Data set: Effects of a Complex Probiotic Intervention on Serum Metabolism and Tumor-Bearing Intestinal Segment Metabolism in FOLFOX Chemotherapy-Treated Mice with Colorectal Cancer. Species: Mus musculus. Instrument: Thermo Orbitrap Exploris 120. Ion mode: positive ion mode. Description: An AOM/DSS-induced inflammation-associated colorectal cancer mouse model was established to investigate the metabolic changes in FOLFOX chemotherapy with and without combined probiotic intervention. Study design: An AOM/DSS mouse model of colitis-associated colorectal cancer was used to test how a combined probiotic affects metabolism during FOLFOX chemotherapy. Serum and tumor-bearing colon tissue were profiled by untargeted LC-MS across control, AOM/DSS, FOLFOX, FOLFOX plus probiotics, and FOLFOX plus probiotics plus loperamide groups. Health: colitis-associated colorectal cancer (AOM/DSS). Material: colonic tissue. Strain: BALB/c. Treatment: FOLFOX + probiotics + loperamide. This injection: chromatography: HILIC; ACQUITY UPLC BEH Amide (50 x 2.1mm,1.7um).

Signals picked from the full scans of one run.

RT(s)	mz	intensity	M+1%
108	455.188	2.6e6	-
108	627.534	2.2e6	47
108	276.116	1.7e6	-
108	887.563	1.7e6	49
108	632.401	9.3e5	47
108	604.433	8.2e5	39
108	625.519	6.5e5	-
108	384.274	6.4e5	-
108	829.678	5.7e5	40
108	794.371	5.5e5	46
108	932.620	5.2e5	63
108	100.511	5.0e5	-
108	744.590	4.7e5	-
108	1001.584	4.4e5	-
108	602.417	4.0e5	-
108	508.340	3.7e5	-
108	468.277	2.8e5	-
108	376.223	2.6e5	-
108	100.622	2.5e5	-
109	452.313	2.3e6	25
109	600.402	1.9e6	47
109	518.323	1.7e6	-
109	979.604	1.7e6	54
109	561.356	1.6e6	23
109	900.557	1.2e6	46
109	746.606	1.0e6	-
109	401.275	7.3e5	-
109	478.329	7.2e5	29
109	1031.590	7.0e5	-
109	594.484	6.3e5	-
109	566.418	5.7e5	-
109	122.081	5.2e5	-
109	560.263	3.7e5	-
109	890.575	3.7e5	-
109	84.510	3.0e5	-
109	89.034	2.6e5	-
109	814.629	2.6e5	-
109	592.372	2.3e5	-
109	81.619	2.0e5	-
110	576.402	1.9e6	33
